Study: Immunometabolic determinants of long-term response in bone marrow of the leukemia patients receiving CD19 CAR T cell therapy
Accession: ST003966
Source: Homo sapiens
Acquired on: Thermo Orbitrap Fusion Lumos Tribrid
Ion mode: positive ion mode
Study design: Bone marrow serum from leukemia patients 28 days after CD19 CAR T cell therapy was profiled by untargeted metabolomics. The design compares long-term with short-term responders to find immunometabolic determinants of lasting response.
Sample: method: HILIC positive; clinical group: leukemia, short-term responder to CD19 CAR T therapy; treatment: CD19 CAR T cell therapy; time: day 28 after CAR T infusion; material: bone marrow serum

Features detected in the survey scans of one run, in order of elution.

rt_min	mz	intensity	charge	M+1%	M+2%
2.73	797.6242	2.1e5	-	-	-
2.73	104.9922	2.1e5	-	-	-
2.75	125.0709	1.2e6	-	-	-
2.75	192.1594	9.6e5	-	-	-
2.75	496.2972	1.7e5	-	-	-
2.77	274.2741	2.4e5	-	-	-
2.77	765.5614	2.1e5	-	-	-
2.78	766.5738	1.9e6	1	48	-
2.78	137.0709	1.1e6	-	-	-
2.78	178.2877	8.6e5	-	-	-
2.79	107.0491	1.9e6	-	-	-
2.80	228.2324	3.1e5	-	-	-
2.80	245.0955	2.8e5	-	-	-
2.81	764.5586	3.1e5	-	-	-
2.85	158.9640	1.9e5	-	-	-
2.86	199.0826	2.6e5	-	-	-
2.86	108.0525	2.2e5	-	-	-
2.86	388.2541	1.9e5	-	-	-
2.90	178.0710	4.0e5	-	-	-
2.91	771.6082	3.0e5	-	-	-
2.91	482.3605	1.8e5	-	-	-
2.92	102.1277	2.0e6	-	-	-
2.92	768.5893	2.0e6	1	50	-
2.92	195.1128	1.7e5	-	-	-
2.93	83.0603	2.0e6	-	-	-
2.93	796.5834	5.3e5	1	68	-
2.93	186.2217	1.8e5	-	-	-
2.94	526.4315	1.7e5	-	-	-
2.94	794.5679	2.9e5	-	-	-
2.94	89.6186	2.6e5	-	-	-
2.94	101.1073	1.8e5	-	-	-
2.94	89.6203	1.7e5	-	-	-
2.95	124.0869	1.4e6	-	-	-
2.99	792.5529	1.9e5	-	-	-
2.99	424.3630	1.9e5	-	-	-
3.02	178.2904	1.1e6	-	-	-
3.02	86.9519	6.4e5	-	-	-
3.02	87.0634	3.3e5	-	-	-
3.02	86.9536	3.0e5	-	-	-
3.02	482.4050	2.3e5	-	-	-
3.02	87.0651	1.9e5	-	-	-
3.02	86.7281	2.5e5	-	-	-
3.02	99.0916	1.9e5	-	-	-
3.02	200.9967	1.7e5	-	-	-
3.02	126.0913	1.7e5	-	-	-
3.03	742.5746	1.1e6	1	49	-
3.03	104.9923	3.5e5	-	-	-
3.03	87.1775	1.8e5	-	-	-
3.03	160.0604	1.7e5	-	-	-
3.05	283.1077	1.9e5	-	-	-
3.06	134.0812	3.0e5	-	-	-
3.07	798.5981	2.2e5	-	-	-
3.08	83.0603	2.0e6	-	-	-
3.08	107.0491	1.9e6	-	-	-
3.08	125.0709	1.2e6	-	-	-
3.08	186.9955	2.1e5	-	-	-
3.08	142.0611	2.0e5	-	-	-
3.09	178.2882	1.9e6	-	-	-
3.09	789.6153	7.7e5	-	-	-
3.09	768.5530	4.3e5	1	50	-
3.09	747.6084	1.8e5	-	-	-
3.09	336.3263	1.7e5	-	-	-
3.10	778.5376	4.0e5	1	51	-
3.10	87.3999	2.8e5	-	-	-
3.11	200.9966	3.0e5	-	-	-
3.11	394.3530	2.1e5	-	-	-
3.12	83.0603	1.9e6	-	-	-
3.12	124.0869	1.6e6	-	-	-
3.12	87.1760	3.3e5	-	-	-
3.12	790.6200	2.0e5	-	-	-
3.13	178.1227	2.2e5	-	-	-
3.14	774.5971	4.5e5	1	44	-
3.14	142.1227	1.8e5	-	-	-
3.15	754.5376	7.6e5	1	52	-
3.15	242.2844	1.8e5	-	-	-
3.15	84.5106	1.7e5	-	-	-
3.16	173.0669	5.1e5	-	-	-
3.16	746.6045	4.1e5	-	-	-
3.17	98.9841	4.3e5	-	-	-
3.17	268.9987	3.6e5	-	-	-
3.18	178.2899	1.8e6	-	-	-
3.18	762.5902	1.8e6	-	-	-
3.18	772.5843	1.4e6	1	55	-
3.18	80.1309	5.0e5	-	-	-
3.18	770.5679	3.9e5	1	51	-
3.18	750.5428	2.4e5	-	-	-
3.18	752.5220	2.0e5	-	-	-
3.18	109.1011	1.7e5	-	-	-
3.19	543.3274	2.2e5	-	-	-
3.19	232.9983	2.1e5	-	-	-
3.19	212.1646	2.0e5	-	-	-
3.19	370.2954	1.8e5	-	-	-
3.20	744.5895	7.5e5	1	48	-
3.20	124.9998	2.8e5	-	-	-
3.20	158.1539	2.0e5	-	-	-
3.21	92.0369	3.0e5	-	-	-
3.21	308.2797	2.4e5	-	-	-
3.21	322.2954	2.4e5	-	-	-
3.21	296.1705	1.9e5	-	-	-
3.22	452.3948	1.9e5	-	-	-
3.23	123.0997	6.2e5	-	-	-
3.23	157.0760	1.8e5	-	-	-
3.24	125.0709	9.8e5	-	-	-
3.24	299.1617	2.0e5	-	-	-
3.25	84.3984	4.2e5	-	-	-
3.25	763.5937	4.2e5	-	-	-
3.26	84.2869	9.8e5	-	-	-
3.26	84.3967	8.2e5	-	-	-
3.26	482.3604	2.9e5	-	-	-
3.26	284.0919	2.1e5	-	-	-
3.26	344.2279	1.9e5	-	-	-
3.26	338.1572	1.8e5	-	-	-
3.27	126.1364	6.3e5	-	-	-
3.27	102.0913	4.6e5	-	-	-
3.27	189.6417	2.1e5	-	-	-
3.28	87.0440	2.4e5	-	-	-
3.28	224.1758	1.8e5	-	-	-
3.29	178.2872	1.6e6	-	-	-
3.29	724.5275	2.1e5	-	-	-
3.30	526.4320	2.1e5	-	-	-
3.30	746.5672	5.8e5	-	-	-
3.30	427.3613	2.3e5	-	-	-
3.30	357.1081	2.2e5	-	-	-
3.30	84.5107	1.9e5	-	-	-
3.31	186.9954	3.0e5	-	-	-
3.31	268.9987	2.6e5	-	-	-
3.31	424.3620	1.9e5	-	-	-
3.33	146.9803	7.1e5	-	-	-
3.34	124.0869	1.7e6	-	-	-
3.34	747.5717	2.9e5	-	-	-
3.35	125.0709	1.3e6	-	-	-
3.35	744.5536	1.3e6	1	41	-
3.35	354.3367	2.1e5	-	-	-
3.37	246.2064	2.0e5	-	-	-
3.37	399.2361	1.8e5	-	-	-
3.37	89.0597	1.7e5	-	-	-
3.38	329.1133	6.1e5	1	21	-
3.38	122.0712	3.8e5	-	-	-
3.38	305.2688	3.0e5	-	-	-
3.38	235.1191	2.4e5	-	-	-
3.38	142.1226	1.8e5	-	-	-
3.39	178.2879	1.2e6	-	-	-
3.39	210.1603	1.9e5	-	-	-
3.39	284.0919	1.8e5	-	-	-
3.39	157.0761	1.8e5	-	-	-
3.40	178.2906	1.2e6	-	-	-
3.40	264.1758	3.1e5	-	-	-
3.40	333.1445	2.5e5	-	-	-
3.40	242.2844	2.1e5	-	-	-
3.40	391.1669	1.9e5	-	-	-
3.40	116.1070	1.7e5	-	-	-
3.41	534.2574	1.9e5	-	-	-
3.42	97.0760	7.8e5	-	-	-
3.42	379.1745	2.0e5	-	-	-
3.42	168.0655	1.8e5	-	-	-
3.42	229.1993	1.7e5	-	-	-
3.43	149.0709	8.4e5	-	-	-
3.43	137.0458	4.9e5	-	-	-
3.45	125.0709	1.3e6	-	-	-
3.45	734.5670	9.1e5	1	36	14
3.45	209.1536	4.8e5	-	-	-
3.45	301.1184	3.1e5	-	-	-
3.45	227.1836	1.9e5	-	-	-
3.45	130.0864	1.8e5	-	-	-
3.45	485.2573	1.8e5	-	-	-
3.45	153.1386	1.8e5	-	-	-
3.46	100.0756	5.3e5	-	-	-
3.46	112.0756	4.6e5	-	-	-
3.46	97.0648	2.4e5	-	-	-
3.46	482.4051	2.4e5	-	-	-
3.46	394.3526	2.1e5	-	-	-
3.47	248.2221	6.3e5	-	-	-
3.47	86.0600	6.2e5	-	-	-
3.47	106.0862	2.8e5	-	-	-
3.47	177.0659	1.8e5	-	-	-
3.48	125.0709	1.2e6	-	-	-
3.48	766.5360	2.4e5	-	-	-
3.48	140.0818	2.3e5	-	-	-
3.48	299.1619	2.1e5	-	-	-
3.48	728.5221	2.0e5	-	-	-
3.50	162.0761	4.5e5	-	-	-
3.50	483.3275	2.4e5	-	-	-
3.50	198.1488	2.4e5	-	-	-
3.51	97.0760	8.3e5	-	-	-
3.51	764.5219	3.2e5	1	52	-
3.51	180.1019	1.9e5	-	-	-
3.51	234.1490	1.8e5	-	-	-
3.53	377.1664	1.2e6	-	-	-
3.53	178.2870	6.8e5	-	-	-
3.53	283.1041	5.1e5	-	-	-
3.53	350.1576	3.6e5	-	-	-
3.53	395.2063	3.0e5	-	-	-
3.53	198.1852	2.8e5	-	-	-
3.53	294.2065	1.8e5	-	-	-
3.54	703.5741	1.0e6	-	-	-
3.54	220.1333	8.4e5	-	-	-
3.54	148.0604	5.3e5	-	-	-
3.54	162.0549	2.6e5	-	-	-
3.54	401.3454	1.7e5	-	-	-
3.55	353.3245	1.9e5	-	-	-
